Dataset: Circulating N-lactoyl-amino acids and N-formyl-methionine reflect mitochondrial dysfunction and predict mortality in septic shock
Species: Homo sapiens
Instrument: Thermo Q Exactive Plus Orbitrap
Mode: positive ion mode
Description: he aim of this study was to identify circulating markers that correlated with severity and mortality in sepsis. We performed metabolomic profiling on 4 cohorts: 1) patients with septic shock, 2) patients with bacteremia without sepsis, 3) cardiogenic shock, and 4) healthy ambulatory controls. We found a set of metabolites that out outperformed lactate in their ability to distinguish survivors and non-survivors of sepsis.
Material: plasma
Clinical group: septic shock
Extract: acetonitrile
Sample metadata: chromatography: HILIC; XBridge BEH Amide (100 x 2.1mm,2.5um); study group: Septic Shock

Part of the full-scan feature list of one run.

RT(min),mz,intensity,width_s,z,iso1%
6.15,844.880,2.5e5,18,-,-
6.15,104.976,2.3e5,15,-,-
6.15,268.932,2.2e5,11,-,-
6.15,541.951,2.1e5,11,-,-
6.15,646.936,2.0e5,18,-,-
6.15,624.070,1.6e5,10,-,-
6.17,779.917,1.0e6,17,-,-
6.17,697.915,9.7e5,16,1,14
6.17,520.919,8.2e5,22,-,-
6.17,104.998,8.1e5,12,-,-
6.17,602.922,7.8e5,18,-,-
6.17,551.451,7.2e5,21,-,-
6.17,809.942,6.9e5,21,-,-
6.17,914.903,6.7e5,17,-,-
6.17,87.977,6.6e5,35,-,-
6.17,269.022,5.7e5,32,-,-
6.17,105.000,5.3e5,8,-,-
6.17,604.432,4.1e5,30,-,-
6.17,292.942,3.9e5,32,-,-
6.17,955.904,3.5e5,9,2,61
6.17,739.417,3.4e5,17,-,-
6.17,187.009,3.4e5,15,-,-
6.17,564.908,3.4e5,17,-,-
6.17,439.925,3.1e5,15,-,-
6.17,400.903,2.9e5,21,-,-
6.17,780.419,2.8e5,9,-,-
6.17,451.906,2.7e5,17,-,-
6.17,482.906,2.7e5,18,-,-
6.17,360.946,2.6e5,32,-,-
6.17,730.894,2.4e5,17,-,-
6.17,308.990,2.3e5,21,-,-
6.17,669.959,1.8e5,7,-,-
6.17,100.076,1.6e5,36,-,-
6.17,462.903,1.5e5,8,-,-
6.17,892.918,1.4e5,10,-,-
6.17,77.969,1.3e5,7,-,-
6.17,469.935,1.2e5,9,-,-
6.17,531.985,1.0e5,8,-,-
6.19,660.963,1.0e6,13,-,-
6.19,270.977,9.6e5,32,-,-
6.19,656.913,9.3e5,18,-,-
6.19,902.922,7.9e5,8,-,-
6.19,574.910,7.3e5,16,-,-
6.19,943.924,6.4e5,9,-,-
6.19,742.967,5.9e5,11,-,-
6.19,104.980,5.7e5,9,-,-
6.19,838.461,5.5e5,7,-,-
6.19,932.445,4.1e5,14,-,-
6.19,105.004,4.0e5,10,-,-
6.19,268.971,4.0e5,31,-,-
6.19,950.961,3.7e5,14,-,-
6.19,891.443,3.5e5,9,2,151
6.19,821.420,3.4e5,10,-,-
6.19,186.966,2.6e5,7,-,-
6.19,862.421,2.5e5,18,2,61
6.19,763.943,2.1e5,8,-,-
6.19,481.915,2.0e5,17,-,-
6.19,80.769,1.6e5,16,-,-
6.19,106.971,1.6e5,23,-,-
6.19,73.238,1.4e5,7,-,-
6.20,704.953,9.7e5,20,1,21
6.20,336.986,9.0e5,11,-,-
6.20,813.998,8.5e5,8,-,-
6.20,172.980,8.2e5,33,-,-
6.20,510.449,7.9e5,24,-,-
6.20,75.444,7.0e5,7,-,-
6.20,727.436,6.5e5,16,2,110
6.20,884.021,4.7e5,8,-,-
6.20,949.484,4.4e5,7,-,-
6.20,937.003,4.0e5,6,-,-
6.20,255.986,3.3e5,14,-,-
6.20,868.957,3.2e5,24,-,-
6.20,524.953,3.1e5,10,-,-
6.20,518.015,2.5e5,11,-,-
6.20,989.983,2.5e5,7,-,-
6.20,606.955,2.4e5,6,-,-
6.20,688.958,2.3e5,10,-,-
6.20,896.502,2.3e5,8,-,-
6.20,766.927,2.3e5,17,-,-
6.20,598.872,2.2e5,16,-,-
6.20,802.518,2.2e5,7,-,-
6.20,679.516,2.2e5,7,-,-
6.20,966.023,2.1e5,6,-,-
6.20,554.942,2.1e5,10,-,-
6.20,974.924,2.0e5,18,-,-
6.20,681.940,1.7e5,8,-,-
6.20,906.970,1.7e5,6,-,-
6.20,952.940,1.5e5,11,-,-
6.22,621.473,1.0e6,8,-,-
6.22,498.468,1.0e6,10,2,36
6.22,418.989,1.0e6,11,1,14
6.22,919.962,9.8e5,7,2,60
6.22,744.477,9.3e5,8,-,-
6.22,855.000,8.9e5,6,-,-
6.22,931.943,8.8e5,9,1,18
6.22,972.944,8.3e5,11,-,-
6.22,691.495,8.3e5,7,-,-
6.22,633.453,8.3e5,9,2,50
6.22,907.982,7.5e5,8,-,-
6.22,786.954,7.5e5,10,1,20
6.22,351.024,7.4e5,32,-,-
6.22,756.458,7.3e5,8,-,-
6.22,785.478,7.1e5,8,-,-
6.22,960.965,7.0e5,7,-,-
6.22,861.921,6.8e5,20,-,-
6.22,720.015,6.7e5,7,2,56
6.22,592.452,6.6e5,21,2,53
6.22,433.035,6.2e5,9,-,-
6.22,896.003,5.6e5,7,-,-
6.22,646.912,5.4e5,22,-,-
6.22,879.462,5.4e5,8,-,-
6.22,294.938,5.2e5,21,-,-
6.22,78.107,5.2e5,9,-,-
6.22,686.436,5.0e5,13,2,45
6.22,773.499,5.0e5,8,-,-
6.22,802.018,4.9e5,7,-,-
6.22,850.440,4.7e5,10,-,-
6.22,810.915,4.5e5,7,-,-
6.22,469.448,4.3e5,21,-,-
6.22,684.925,3.7e5,16,-,-
6.22,809.440,3.6e5,10,-,-
6.22,84.556,3.6e5,8,-,-
6.22,855.501,3.5e5,6,-,-
6.22,944.425,3.4e5,10,-,-
6.22,169.980,2.9e5,35,-,-
6.22,436.012,2.6e5,11,-,-
6.22,350.972,2.4e5,16,-,-
6.22,973.447,2.4e5,6,-,-
6.22,93.667,2.4e5,7,-,-
6.22,978.002,2.2e5,6,-,-
6.22,761.518,2.1e5,7,-,-
6.22,747.001,2.1e5,6,-,-
6.22,96.329,1.9e5,7,-,-
6.22,252.953,1.4e5,17,-,-
6.24,820.919,8.6e5,14,-,-
6.24,715.456,8.5e5,13,-,-
6.24,518.966,7.6e5,26,-,-
6.24,376.967,6.8e5,32,-,-
6.24,797.459,6.8e5,9,-,-
6.24,728.914,4.8e5,21,-,-
6.24,867.481,4.6e5,7,-,-
6.24,351.019,4.2e5,15,-,-
6.24,563.431,4.2e5,15,-,-
6.24,128.960,3.8e5,24,-,-
6.24,624.929,3.8e5,20,-,-
6.24,212.972,3.6e5,31,-,-
6.24,415.958,3.6e5,10,-,-
6.24,824.969,3.1e5,18,-,-
6.24,481.428,2.7e5,17,-,-
6.24,638.513,2.6e5,6,-,-
6.24,694.986,2.4e5,6,-,-
6.24,706.932,2.4e5,18,-,-
6.24,575.976,2.4e5,7,-,-
6.24,459.948,1.9e5,15,-,-
6.24,71.657,1.8e5,16,-,-
6.24,434.985,1.8e5,16,-,-
6.24,843.521,1.6e5,5,-,-
6.24,145.988,1.5e5,13,-,-
6.24,367.979,1.5e5,7,-,-
6.26,130.958,8.6e5,35,-,-
6.26,533.909,7.7e5,17,-,-
6.26,105.028,4.0e5,6,-,-
6.26,788.935,2.2e5,29,-,-
6.26,128.963,1.7e5,15,-,-
6.26,80.948,1.0e5,6,-,-
6.28,422.884,7.1e5,6,-,-
6.28,285.055,6.5e5,6,-,-
6.28,356.913,5.3e5,6,-,-
6.28,318.900,5.1e5,7,-,-
6.28,296.918,3.2e5,6,-,-
6.28,78.956,1.9e5,15,-,-
6.28,129.001,1.8e5,6,-,-
6.28,208.939,1.4e5,5,-,-
6.30,140.068,7.2e5,6,-,-
6.30,545.019,6.0e5,3,-,-
6.30,503.008,4.4e5,5,-,-
6.30,340.882,4.2e5,6,-,-
6.30,219.026,3.0e5,5,-,-
6.30,568.980,2.9e5,5,-,-
6.30,585.011,2.3e5,3,-,-
6.30,166.084,2.0e5,3,-,-
6.30,402.882,1.6e5,5,-,-
6.32,464.995,8.0e5,5,-,-
6.32,486.977,6.6e5,5,-,-
6.32,443.013,6.4e5,6,1,20
6.32,539.094,5.8e5,5,1,28
6.32,441.034,4.6e5,5,-,-
6.32,739.036,3.3e5,5,1,46
6.32,200.176,2.2e5,7,-,-
6.32,146.118,2.1e5,16,-,-
6.32,779.029,1.4e5,5,-,-
6.32,562.078,1.4e5,4,-,-
6.32,396.987,1.2e5,6,-,-
6.32,251.100,1.1e5,10,-,-
6.32,488.975,1.0e5,4,-,-
6.32,645.058,1.0e5,5,-,-
6.32,370.999,9.6e4,7,-,-
6.32,306.154,8.4e4,5,-,-
6.32,367.991,8.4e4,6,-,-
6.32,310.101,8.2e4,7,-,-
6.32,823.018,7.3e4,5,-,-
6.32,197.053,5.7e4,7,-,-
6.34,651.108,1.0e6,5,1,50
6.34,629.127,9.7e5,5,1,51
6.34,673.091,7.5e5,5,1,52
6.34,695.073,5.7e5,5,1,43
6.34,198.085,4.3e5,7,-,-
6.34,717.054,4.2e5,6,1,58
6.34,353.023,2.9e5,6,-,-
6.34,155.043,2.0e5,6,-,-
6.34,375.005,1.9e5,6,1,24
6.34,159.113,1.6e5,8,-,-
6.34,222.079,1.5e5,5,-,-
6.34,148.097,1.1e5,10,-,-
6.34,152.032,9.6e4,7,-,-
6.34,199.069,8.6e4,5,-,-
6.34,96.068,8.5e4,12,-,-
6.34,78.765,8.4e4,5,-,-
6.34,239.064,8.3e4,5,-,-
6.34,211.069,7.8e4,5,-,-
6.34,98.060,7.4e4,11,-,-
6.34,271.077,6.5e4,6,-,-
6.34,781.028,6.3e4,6,-,-
6.34,288.087,5.4e4,12,-,-
6.34,261.076,5.3e4,8,-,-
6.34,167.048,5.1e4,7,-,-
6.34,355.020,5.1e4,5,-,-
6.34,845.000,4.7e4,6,-,-
6.36,217.155,2.8e5,7,-,-
6.36,165.051,2.8e5,8,-,-
6.36,288.119,2.5e5,8,-,-
6.36,176.103,2.4e5,7,-,-
6.36,171.090,1.2e5,12,-,-
6.36,227.064,9.2e4,6,-,-
6.36,261.108,8.6e4,7,-,-
6.36,285.069,8.5e4,5,-,-
6.36,263.088,7.5e4,8,-,-
6.36,109.076,7.3e4,19,-,-
6.36,165.063,7.1e4,6,-,-
6.36,186.124,7.1e4,6,-,-
6.36,263.055,7.0e4,6,-,-
6.36,271.090,7.0e4,6,-,-
6.36,156.070,5.9e4,5,-,-
6.36,212.100,5.2e4,8,-,-
6.38,227.139,4.9e5,7,1,13
6.38,376.142,4.6e5,10,-,-
6.38,274.140,1.5e5,7,-,-
6.38,359.124,1.3e5,12,-,-
6.38,109.060,1.1e5,22,-,-
6.38,379.150,8.8e4,10,-,-
6.38,229.154,8.4e4,22,-,-
6.38,228.095,8.3e4,5,-,-
6.38,206.113,7.6e4,5,-,-
6.38,185.032,7.4e4,12,-,-
6.38,249.120,6.5e4,8,-,-
6.38,82.052,5.6e4,11,-,-
6.38,93.045,5.0e4,18,-,-
6.40,263.124,4.0e5,7,1,10
6.40,124.087,3.7e5,23,-,-
6.40,392.116,1.8e5,10,-,-
6.40,260.124,1.7e5,6,-,-
6.40,264.090,1.2e5,8,-,-
6.40,157.074,1.2e5,11,-,-
6.40,180.898,9.5e4,5,-,-
6.40,178.107,9.2e4,5,-,-
6.40,76.076,8.4e4,24,-,-
6.40,158.916,8.1e4,4,-,-
6.40,430.161,7.2e4,12,-,-
6.40,190.119,6.9e4,9,-,-
6.40,246.079,6.6e4,11,-,-
6.40,386.124,5.9e4,12,-,-
6.42,194.033,1.9e5,12,-,-
6.42,257.062,1.3e5,9,-,-
6.42,286.151,1.0e5,6,-,-
6.42,508.172,6.3e4,6,-,-
6.44,257.074,3.7e5,12,-,-
6.44,279.056,1.4e5,7,-,-
6.44,232.129,1.1e5,6,-,-
6.44,323.020,5.2e4,6,-,-
6.46,191.066,5.4e5,11,1,7
6.46,349.110,2.6e5,6,1,16
6.46,262.103,2.0e5,12,-,-
6.46,213.048,1.3e5,11,-,-
6.46,250.892,1.1e5,9,-,-
6.46,301.038,9.5e4,6,-,-
6.46,365.084,9.2e4,6,-,-
6.46,184.920,7.5e4,12,-,-
6.46,156.070,7.1e4,6,-,-
6.46,399.127,6.5e4,9,-,-
6.46,99.067,6.0e4,16,-,-
6.46,288.004,5.9e4,11,-,-
6.46,235.030,5.5e4,5,-,-
6.46,158.081,5.3e4,19,-,-
6.46,290.884,5.2e4,7,-,-
6.46,375.098,4.8e4,11,-,-
6.46,284.085,4.7e4,12,-,-
6.46,275.100,4.6e4,5,-,-
6.50,204.913,3.0e5,4,-,-
6.50,145.097,2.8e5,6,-,-
6.50,74.096,2.3e5,17,-,-
6.50,286.916,1.4e5,6,-,-
6.50,270.885,1.3e5,6,-,-
6.50,368.002,5.2e4,7,-,-
6.52,171.169,9.9e5,24,-,-
6.52,365.203,3.4e5,7,1,16
6.52,346.020,3.0e5,7,-,-
6.52,371.223,2.1e5,7,-,-
6.52,371.187,1.4e5,11,-,-
6.52,337.153,1.1e5,11,-,-
6.52,375.187,1.1e5,7,-,-
6.52,286.865,5.6e4,7,-,-
6.54,241.070,1.0e6,10,2,20
6.54,298.052,8.4e5,9,1,10
6.54,162.112,6.7e5,24,-,-
6.54,137.983,5.5e5,5,-,-
6.54,88.076,5.2e5,16,1,6
6.54,183.965,4.5e5,7,-,-
6.54,102.055,4.3e5,7,-,-
6.54,257.932,3.1e5,6,-,-
6.54,144.102,2.7e5,38,-,-
6.54,307.113,2.5e5,5,1,15
6.54,133.028,2.4e5,5,-,-
6.54,264.884,2.3e5,7,-,-
6.54,132.077,2.2e5,18,-,-
6.54,217.082,2.2e5,7,-,-
6.54,144.934,2.0e5,7,-,-
6.54,320.034,2.0e5,9,-,-
6.54,236.090,1.9e5,6,-,-
6.54,171.076,1.7e5,21,-,-
6.54,413.034,1.5e5,6,-,-
6.54,456.998,1.5e5,7,1,33
6.54,176.066,1.5e5,10,-,-
6.54,88.039,1.5e5,9,-,-
6.54,377.881,1.4e5,5,-,-
6.54,292.114,1.3e5,5,-,-
6.54,204.123,1.3e5,24,-,-
6.54,106.050,1.3e5,7,-,-
6.54,286.104,1.2e5,7,-,-
6.54,330.599,1.1e5,6,-,-
6.54,617.780,1.0e5,5,-,-
6.54,128.071,1.0e5,21,-,-
6.54,133.061,9.8e4,19,-,-
6.54,492.875,9.5e4,5,-,-
6.54,497.094,9.1e4,6,-,-
6.54,108.056,9.0e4,19,-,-
6.54,612.825,7.9e4,5,-,-
6.54,153.158,7.3e4,19,-,-
6.54,504.782,7.3e4,5,-,-
6.54,146.081,7.1e4,18,-,-
6.54,98.071,6.9e4,21,-,-
6.54,414.053,6.3e4,10,-,-
6.54,263.887,6.1e4,5,-,-
6.54,351.103,5.4e4,5,-,-
6.54,89.071,5.1e4,18,-,-
6.54,146.980,4.8e4,15,-,-
6.54,252.108,4.7e4,5,-,-
6.54,219.097,4.6e4,10,-,-
6.54,120.056,4.6e4,17,-,-
6.56,382.837,8.6e5,7,-,-
6.56,114.091,4.9e5,31,1,8
6.56,278.862,3.8e5,7,-,-
6.56,502.786,3.3e5,7,-,-
6.56,158.912,2.6e5,7,-,-
6.56,240.906,2.5e5,6,-,-
6.56,435.016,2.5e5,7,1,27
6.56,135.096,2.2e5,18,-,-
6.56,274.092,2.1e5,6,1,20
6.56,238.092,1.9e5,7,-,-
6.56,398.811,1.8e5,7,-,-
6.56,84.081,1.7e5,29,-,-
6.56,292.102,1.6e5,6,-,-
6.56,622.735,1.4e5,6,-,-
6.56,192.050,1.3e5,7,-,-
6.56,497.830,1.1e5,5,-,-
6.56,518.760,1.1e5,6,-,-
6.56,656.200,1.0e5,5,-,-
6.56,742.685,9.9e4,5,-,-
6.56,148.060,9.9e4,10,-,-
6.56,144.982,9.5e4,11,-,-
6.56,149.056,9.1e4,10,-,-
6.56,454.155,9.0e4,5,-,-
6.56,252.977,8.6e4,5,-,-
6.56,136.062,8.5e4,18,-,-
6.56,134.118,7.3e4,19,-,-
6.56,153.066,7.2e4,22,-,-
6.56,152.071,6.6e4,19,-,-
6.56,339.038,5.8e4,18,-,-
6.56,201.044,5.7e4,19,-,-
6.56,122.071,5.3e4,21,-,-
6.56,314.146,5.3e4,9,-,-
6.56,638.709,5.1e4,5,-,-
6.56,264.892,4.9e4,5,-,-
6.56,280.858,4.7e4,6,-,-
6.56,194.102,4.7e4,9,-,-
6.58,84.044,6.0e5,22,-,-
6.58,555.053,4.2e5,11,1,21
6.58,75.055,2.8e5,17,-,-
6.58,404.819,2.6e5,7,-,-
6.58,194.118,2.0e5,23,-,-
6.58,125.071,1.8e5,22,-,-
